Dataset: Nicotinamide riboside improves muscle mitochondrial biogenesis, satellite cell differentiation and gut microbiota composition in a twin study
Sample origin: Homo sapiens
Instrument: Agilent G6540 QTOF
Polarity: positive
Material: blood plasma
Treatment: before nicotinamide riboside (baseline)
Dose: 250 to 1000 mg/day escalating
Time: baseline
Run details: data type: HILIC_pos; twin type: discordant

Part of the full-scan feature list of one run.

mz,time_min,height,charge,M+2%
345.020,6.77,5.8e2,-,-
256.176,6.77,4.0e2,-,-
364.341,6.78,7.4e2,-,-
111.056,6.78,6.4e2,-,-
311.313,6.78,4.9e2,-,-
322.282,6.78,4.3e2,-,-
312.325,6.79,6.6e2,-,-
165.111,6.79,4.7e2,-,-
377.325,6.80,5.4e2,-,-
185.128,6.80,5.0e2,-,-
157.169,6.81,6.9e2,-,-
436.341,6.82,9.5e2,-,-
322.284,6.82,5.5e2,-,-
162.113,6.82,4.7e2,-,-
675.675,6.82,4.5e2,-,-
340.351,6.82,4.1e2,-,-
312.361,6.82,3.8e2,-,-
408.368,6.83,9.8e2,-,-
146.082,6.83,4.5e2,-,-
123.055,6.83,4.4e2,-,-
219.097,6.84,1.0e3,-,-
708.507,6.84,5.2e2,-,-
398.979,6.84,4.1e2,-,-
584.478,6.85,5.3e2,-,-
358.095,6.85,3.9e2,-,-
243.287,6.86,5.6e2,-,-
571.463,6.86,4.6e2,-,-
272.230,6.86,4.4e2,-,-
382.928,6.86,4.3e2,-,-
437.346,6.86,3.9e2,-,-
64.016,6.88,1.1e3,-,-
226.179,6.88,4.3e2,-,-
116.071,6.90,4.6e2,-,-
308.296,6.91,9.2e2,-,-
468.966,6.91,7.9e2,-,-
380.334,6.91,7.2e2,-,-
111.056,6.91,5.1e2,-,-
158.963,6.91,4.9e2,-,-
490.949,6.91,4.6e2,-,-
195.185,6.91,3.9e2,-,-
205.081,6.92,7.8e2,-,-
203.065,6.92,6.7e2,-,-
282.279,6.92,4.8e2,-,-
354.338,6.92,4.0e2,-,-
123.085,6.93,1.3e3,-,-
244.191,6.93,1.1e3,-,-
538.537,6.93,4.4e2,-,-
134.043,6.94,3.8e2,-,-
212.143,6.95,9.2e2,-,-
199.129,6.95,7.4e2,-,-
395.355,6.95,5.0e2,-,-
469.392,6.95,4.4e2,-,-
251.186,6.96,4.6e2,-,-
137.070,6.96,3.8e2,-,-
534.041,6.97,8.0e2,-,-
240.031,6.97,5.8e2,-,-
527.432,6.97,5.4e2,-,-
351.328,6.97,3.8e2,-,-
373.069,6.98,1.0e3,-,-
501.077,6.98,8.3e2,-,-
524.067,6.98,8.2e2,-,-
584.470,6.98,6.7e2,-,-
336.322,6.98,6.3e2,-,-
234.221,6.98,4.4e2,-,-
165.111,6.98,4.3e2,-,-
200.040,6.99,1.6e3,-,-
365.065,6.99,8.3e2,-,-
184.144,6.99,4.4e2,-,-
502.088,7.00,1.4e3,-,-
256.001,7.00,5.3e2,-,-
123.055,7.00,5.1e2,-,-
523.062,7.00,3.9e2,-,-
217.999,7.01,6.4e2,-,-
318.986,7.01,4.8e2,-,-
111.055,7.02,6.5e2,-,-
237.232,7.02,5.8e2,-,-
199.144,7.02,4.7e2,-,-
679.510,7.02,4.1e2,-,-
136.112,7.03,7.2e2,-,-
614.484,7.03,7.1e2,-,-
628.500,7.04,5.6e2,-,-
565.564,7.04,5.0e2,-,-
557.445,7.04,3.7e2,-,-
157.170,7.05,5.8e2,-,-
168.122,7.06,7.9e2,-,-
571.456,7.06,6.3e2,-,-
126.103,7.06,6.1e2,-,-
147.077,7.07,5.1e2,-,-
312.324,7.07,3.9e2,-,-
333.300,7.07,3.7e2,-,-
288.290,7.08,1.3e3,-,-
600.466,7.08,5.8e2,-,-
312.363,7.08,5.4e2,-,-
157.133,7.08,5.1e2,-,-
242.222,7.08,4.6e2,-,-
239.146,7.09,4.7e2,-,-
384.402,7.11,4.5e2,-,-
556.443,7.12,8.0e2,-,-
527.436,7.12,5.3e2,-,-
380.337,7.13,9.1e2,-,-
156.113,7.13,4.1e2,-,-
312.324,7.13,4.1e2,-,-
133.076,7.13,3.7e2,-,-
371.214,7.14,8.5e2,-,-
158.092,7.14,7.3e2,-,-
521.128,7.14,7.2e2,-,-
186.982,7.14,5.6e2,-,-
199.132,7.14,4.7e2,-,-
103.050,7.14,4.4e2,-,-
114.056,7.14,3.7e2,-,-
130.097,7.15,1.4e3,-,-
116.071,7.15,1.2e3,-,-
195.185,7.15,4.0e2,-,-
227.176,7.16,6.9e2,-,-
208.134,7.16,6.6e2,-,-
251.183,7.16,4.7e2,-,-
145.075,7.16,4.5e2,-,-
184.985,7.17,8.9e2,-,-
112.039,7.18,6.0e2,-,-
266.223,7.18,5.0e2,-,-
119.089,7.19,1.1e3,-,-
565.565,7.19,8.0e2,-,-
223.990,7.19,5.7e2,-,-
311.311,7.19,4.4e2,-,-
496.420,7.21,9.7e2,-,-
210.160,7.22,4.8e2,-,-
142.947,7.22,4.1e2,-,-
137.071,7.22,3.7e2,-,-
513.417,7.23,4.7e2,-,-
64.016,7.24,1.2e3,-,-
59.061,7.24,4.0e2,-,-
167.012,7.25,7.9e2,-,-
124.039,7.25,4.6e2,-,-
243.206,7.25,3.7e2,-,-
212.145,7.26,6.0e2,-,-
378.324,7.26,3.9e2,-,-
351.331,7.26,3.7e2,-,-
109.076,7.27,8.9e2,-,-
142.097,7.27,6.0e2,-,-
600.469,7.27,5.8e2,-,-
157.169,7.27,4.5e2,-,-
439.385,7.28,5.4e2,-,-
658.509,7.28,5.3e2,-,-
129.102,7.29,1.4e3,-,-
176.123,7.29,5.5e2,-,-
515.104,7.29,5.2e2,-,-
289.292,7.29,5.0e2,-,-
162.126,7.29,4.3e2,-,-
428.380,7.29,4.2e2,-,-
171.150,7.29,3.7e2,-,-
181.134,7.29,3.7e2,-,-
84.081,7.30,1.7e3,-,-
347.136,7.30,1.2e3,-,-
493.122,7.30,9.7e2,-,-
349.137,7.30,5.2e2,-,-
377.327,7.30,4.9e2,-,-
255.155,7.31,6.3e2,-,-
679.512,7.31,4.9e2,-,-
394.166,7.32,8.5e2,-,-
212.143,7.32,5.2e2,-,-
358.368,7.32,4.3e2,-,-
143.120,7.32,4.0e2,-,-
538.540,7.33,5.2e2,-,-
311.314,7.33,5.0e2,-,-
242.221,7.33,4.1e2,-,-
272.236,7.34,4.3e2,-,-
377.322,7.34,3.8e2,-,-
336.322,7.35,9.8e2,-,-
70.065,7.35,9.3e2,-,-
364.340,7.35,8.2e2,-,-
162.113,7.36,4.6e2,-,-
325.201,7.36,4.4e2,-,-
193.142,7.37,7.2e2,-,-
199.131,7.37,6.5e2,-,-
143.118,7.37,5.6e2,-,-
316.321,7.38,4.7e2,-,-
172.956,7.39,5.2e2,-,-
226.181,7.39,4.8e2,-,-
366.374,7.39,4.8e2,-,-
214.181,7.39,4.6e2,-,-
114.055,7.39,4.4e2,-,-
385.349,7.39,3.7e2,-,-
182.985,7.40,1.5e3,-,-
428.382,7.41,5.5e2,-,-
285.296,7.41,4.3e2,-,-
141.958,7.43,9.9e2,-,-
513.421,7.43,4.7e2,-,-
199.134,7.44,5.9e2,-,-
571.461,7.44,4.6e2,-,-
157.134,7.44,4.6e2,-,-
123.085,7.45,9.0e2,-,-
664.458,7.45,7.3e2,-,-
425.368,7.45,5.8e2,-,-
165.112,7.45,4.4e2,-,-
214.252,7.45,3.9e2,-,-
469.388,7.45,3.8e2,-,-
428.337,7.46,6.4e2,-,-
237.235,7.46,5.8e2,-,-
367.991,7.47,3.7e2,-,-
541.453,7.48,4.4e2,-,-
170.092,7.50,6.0e2,-,-
229.199,7.50,5.7e2,-,-
565.565,7.50,5.1e2,-,-
395.169,7.50,4.0e2,-,-
707.495,7.50,4.0e2,-,-
413.265,7.51,5.8e2,-,-
111.056,7.51,3.9e2,-,-
199.130,7.52,6.5e2,-,-
123.055,7.52,4.5e2,-,-
142.947,7.52,4.3e2,-,-
226.160,7.53,7.6e2,-,-
193.144,7.54,8.2e2,-,-
357.010,7.55,2.1e3,-,-
359.008,7.55,1.3e3,-,-
376.993,7.55,8.7e2,-,-
340.349,7.55,5.4e2,-,-
311.315,7.55,4.6e2,-,-
312.362,7.55,4.1e2,-,-
333.299,7.56,4.6e2,-,-
168.122,7.57,6.9e2,-,-
266.223,7.57,4.4e2,-,-
364.339,7.58,5.3e2,-,-
137.071,7.59,4.3e2,-,-
64.016,7.60,1.1e3,-,-
153.033,7.60,1.0e3,-,-
112.006,7.60,5.8e2,-,-
182.963,7.60,5.8e2,-,-
156.965,7.60,4.8e2,-,-
240.018,7.60,4.6e2,-,-
152.037,7.61,1.5e3,-,-
239.017,7.61,1.4e3,-,-
265.016,7.61,5.7e2,-,-
350.015,7.62,1.4e3,-,-
540.446,7.62,8.9e2,-,-
111.055,7.62,6.7e2,-,-
307.003,7.62,6.1e2,-,-
395.356,7.62,5.9e2,-,-
111.010,7.62,5.7e2,-,-
124.039,7.62,4.1e2,-,-
311.309,7.62,3.8e2,-,-
197.990,7.63,8.2e2,-,-
336.314,7.63,6.0e2,-,-
141.006,7.63,3.7e2,-,-
243.204,7.63,3.7e2,-,-
243.287,7.64,5.3e2,-,-
439.381,7.66,7.8e2,-,-
708.508,7.66,5.5e2,-,-
393.287,7.67,3.9e2,-,-
276.196,7.68,9.1e2,-,-
372.996,7.68,6.4e2,-,-
279.158,7.68,5.1e2,-,-
392.983,7.68,4.0e2,-,-
370.999,7.69,1.2e3,-,-
199.130,7.69,6.9e2,-,-
325.201,7.69,5.1e2,-,-
212.142,7.69,4.9e2,-,-
600.467,7.69,4.6e2,-,-
142.099,7.69,4.2e2,-,-
496.416,7.71,6.0e2,-,-
234.999,7.71,4.2e2,-,-
141.959,7.72,8.5e2,-,-
428.339,7.72,5.9e2,-,-
272.230,7.72,5.2e2,-,-
237.232,7.73,5.9e2,-,-
172.957,7.73,4.7e2,-,-
115.086,7.73,3.8e2,-,-
322.287,7.74,4.5e2,-,-
223.216,7.74,4.1e2,-,-
377.326,7.75,5.1e2,-,-
114.055,7.75,4.3e2,-,-
103.049,7.75,3.9e2,-,-
340.353,7.76,5.9e2,-,-
239.149,7.76,5.3e2,-,-
182.985,7.77,1.1e3,-,-
284.294,7.77,1.0e3,-,-
628.498,7.77,5.0e2,-,-
538.540,7.77,4.6e2,-,-
148.112,7.77,4.4e2,-,-
162.127,7.77,3.7e2,-,-
167.013,7.78,7.3e2,-,-
527.431,7.78,3.7e2,-,-
145.076,7.80,6.2e2,-,-
203.063,7.80,4.8e2,-,-
112.040,7.80,4.6e2,-,-
413.264,7.82,4.8e2,-,-
229.198,7.82,4.3e2,-,-
212.144,7.83,5.2e2,-,-
235.001,7.83,3.7e2,-,-
347.016,7.84,7.0e2,-,-
266.222,7.84,4.1e2,-,-
709.510,7.84,3.9e2,-,-
924.014,7.85,6.9e2,-,-
142.097,7.85,5.4e2,-,-
385.347,7.86,4.3e2,-,-
145.985,7.87,5.7e2,-,-
139.050,7.87,5.2e2,-,-
279.160,7.88,4.8e2,-,-
227.173,7.88,4.5e2,-,-
237.231,7.88,4.4e2,-,-
378.322,7.88,4.3e2,-,-
346.008,7.89,5.1e2,-,-
125.986,7.90,6.6e2,-,-
165.111,7.90,4.5e2,-,-
256.174,7.91,4.3e2,-,-
193.142,7.92,8.9e2,-,-
218.975,7.92,8.3e2,-,-
236.947,7.93,4.7e2,-,-
122.054,7.94,1.1e3,-,-
382.380,7.94,9.4e2,-,-
308.915,7.94,8.8e2,-,-
675.674,7.94,8.5e2,-,-
350.933,7.94,7.6e2,-,-
381.874,7.94,7.0e2,-,-
203.063,7.94,6.2e2,-,-
502.834,7.94,4.9e2,-,-
393.291,7.94,4.4e2,-,-
382.881,7.95,1.3e3,-,-
142.938,7.95,1.0e3,-,-
168.122,7.95,9.6e2,-,-
103.050,7.95,4.9e2,-,-
486.856,7.95,3.9e2,-,-
160.060,7.95,3.7e2,-,-
235.093,7.96,6.0e2,-,-
371.863,7.96,5.7e2,-,-
123.055,7.97,5.4e2,-,-
234.947,7.99,6.0e2,-,-
262.886,7.99,5.1e2,-,-
181.169,7.99,3.8e2,-,-
142.099,8.00,6.8e2,-,-
157.133,8.00,4.7e2,-,-
350.327,8.01,1.0e3,-,-
537.534,8.01,8.7e2,-,-
212.145,8.01,5.9e2,-,-
340.352,8.01,3.9e2,-,-
468.389,8.02,9.6e2,-,-
229.198,8.02,4.8e2,-,-
137.071,8.02,4.3e2,-,-
119.089,8.03,1.1e3,-,-
182.983,8.03,5.9e2,-,-
384.402,8.03,5.7e2,-,-
600.467,8.03,5.0e2,-,-
111.055,8.03,4.0e2,-,-
664.458,8.04,8.3e2,1,-
145.985,8.04,5.5e2,-,-
325.203,8.04,4.5e2,-,-
346.014,8.04,4.3e2,-,-
275.926,8.05,4.4e2,-,-
112.039,8.06,6.7e2,-,-
157.170,8.06,5.3e2,-,-
166.122,8.06,4.3e2,-,-
395.353,8.06,4.2e2,-,-
182.986,8.10,6.7e2,-,-
227.172,8.10,5.6e2,-,-
437.344,8.10,4.8e2,-,-
377.325,8.10,4.6e2,-,-
199.130,8.11,8.2e2,-,-
218.978,8.11,7.1e2,-,-
322.286,8.11,6.0e2,-,-
152.948,8.12,8.4e2,-,-
340.353,8.12,4.3e2,-,-
64.016,8.13,1.4e3,-,-
282.905,8.13,1.4e3,-,-
84.960,8.14,1.9e3,-,-
556.442,8.14,6.7e2,-,-
552.793,8.14,6.3e2,-,-
296.969,8.14,3.7e2,-,-
448.834,8.15,2.1e3,-,-
344.876,8.15,1.9e3,-,-
474.834,8.15,9.6e2,-,-
516.820,8.15,7.1e2,-,-
584.750,8.15,4.9e2,-,-
604.793,8.15,4.6e2,-,-
385.902,8.16,1.6e3,-,-
359.904,8.16,1.3e3,-,-
323.931,8.16,8.9e2,-,-
422.835,8.16,5.1e2,-,-
137.071,8.16,3.7e2,-,-
386.863,8.17,8.8e2,-,-
350.327,8.17,8.3e2,-,-
412.862,8.17,7.9e2,-,-
413.264,8.17,6.9e2,-,-
364.959,8.17,5.5e2,-,-
425.368,8.17,4.8e2,-,-
165.112,8.17,4.8e2,-,-
382.380,8.18,1.2e3,-,-
307.915,8.18,1.0e3,-,-
271.916,8.18,7.0e2,-,-
145.076,8.18,4.9e2,-,-
259.938,8.18,4.8e2,-,-
235.001,8.19,1.4e3,-,-
364.342,8.19,6.5e2,-,-
195.185,8.19,5.8e2,-,-
140.918,8.19,4.0e2,-,-
316.321,8.21,4.5e2,-,-
226.183,8.21,4.3e2,-,-
322.283,8.21,3.9e2,-,-
427.889,8.22,6.2e2,-,-
565.567,8.22,5.1e2,-,-
469.392,8.22,4.2e2,-,-
380.339,8.23,5.6e2,-,-
